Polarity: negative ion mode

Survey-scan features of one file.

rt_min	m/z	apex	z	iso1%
16.26	258.975	1.9e1	-	-
16.26	116.181	1.8e1	-	-
16.26	684.461	1.6e1	-	-
16.26	259.805	1.6e1	-	-
16.26	425.083	1.4e1	-	-
16.27	761.574	7.9e0	-	-
16.29	122.965	2.6e1	-	-
16.29	184.854	2.6e1	-	-
16.29	926.203	2.4e1	-	-
16.29	594.130	8.2e0	-	-
16.31	218.815	2.9e1	-	-
16.31	714.151	2.9e1	-	-
16.31	222.837	2.2e1	-	-
16.31	132.918	2.0e1	-	-
16.31	655.404	1.6e1	-	-
16.32	806.589	2.2e1	-	-
16.32	176.839	1.9e1	-	-
16.34	383.693	3.2e1	-	-
16.34	160.884	2.5e1	-	-
16.34	242.810	9.5e0	-	-
16.34	339.182	8.1e0	-	-
16.36	184.860	2.7e1	-	-
16.36	102.932	2.1e1	-	-
16.36	144.915	1.9e1	-	-
16.36	763.554	8.1e0	-	-
16.36	168.989	7.1e0	-	-
16.38	197.848	1.2e1	-	-
16.38	338.748	8.1e0	-	-
16.39	927.182	1.2e1	-	-
16.39	362.706	9.1e0	-	-
16.39	140.894	8.1e0	-	-
16.39	265.146	7.1e0	-	-
16.41	169.979	2.0e1	-	-
16.43	126.901	3.0e1	-	-
16.43	156.887	2.2e1	-	-
16.43	237.858	1.6e1	-	-
16.44	807.593	1.7e1	-	-
16.44	230.978	1.0e1	-	-
16.44	125.926	7.1e0	-	-
16.44	228.850	5.2e0	-	-
16.46	176.836	1.5e1	-	-
16.48	184.855	3.3e1	-	-
16.48	178.837	2.5e1	-	-
16.48	485.259	2.4e1	-	-
16.48	805.190	1.7e1	-	-
16.48	684.445	1.3e1	-	-
16.48	399.687	1.1e1	-	-
16.49	116.602	6.1e0	-	-
16.51	806.600	2.5e1	-	-
16.51	593.143	2.5e1	-	-
16.51	144.877	1.8e1	-	-
16.51	311.154	8.1e0	-	-
16.51	761.585	7.1e0	-	-
16.53	240.862	1.0e1	-	-
16.53	274.781	1.0e1	-	-
16.55	160.886	2.2e1	-	-
16.55	637.133	1.7e1	-	-
16.55	381.696	1.2e1	-	-
16.55	789.189	1.2e1	-	-
16.56	202.848	1.7e1	-	-
16.56	136.888	1.4e1	-	-
16.56	146.891	1.3e1	-	-
16.56	156.891	1.2e1	-	-
16.56	190.883	8.8e0	-	-
16.58	299.770	1.3e1	-	-
16.58	196.994	1.0e1	-	-
16.58	278.772	6.1e0	-	-
16.60	222.833	1.6e1	-	-
16.60	158.881	1.5e1	-	-
16.60	167.867	9.9e0	-	-
16.61	294.171	1.2e1	-	-
16.61	1002.245	7.1e0	-	-
16.61	268.991	7.1e0	-	-
16.63	926.192	3.0e1	-	-
16.63	760.594	1.4e1	-	-
16.63	125.922	7.3e0	-	-
16.63	764.526	6.1e0	-	-
16.65	284.773	1.0e1	-	-
16.65	179.004	8.6e0	-	-
16.65	143.893	8.1e0	-	-
16.67	397.210	3.3e1	-	-
16.70	202.853	2.0e1	-	-
16.72	278.978	3.4e1	-	-
16.72	126.903	2.2e1	-	-
16.72	501.114	1.7e1	-	-
16.72	135.901	1.1e1	-	-
16.72	468.991	8.1e0	-	-
16.73	258.973	2.0e1	-	-
16.73	265.141	1.2e1	-	-
16.73	183.850	1.0e1	-	-
16.73	125.926	1.0e1	-	-
16.73	167.872	9.1e0	-	-
16.73	716.148	5.7e0	-	-
16.75	144.875	1.8e1	-	-
16.75	485.262	1.7e1	-	-
16.75	380.697	6.1e0	-	-
16.77	116.081	6.1e0	-	-
16.78	397.218	3.1e1	-	-
16.78	228.844	9.1e0	-	-
16.78	919.641	8.1e0	-	-
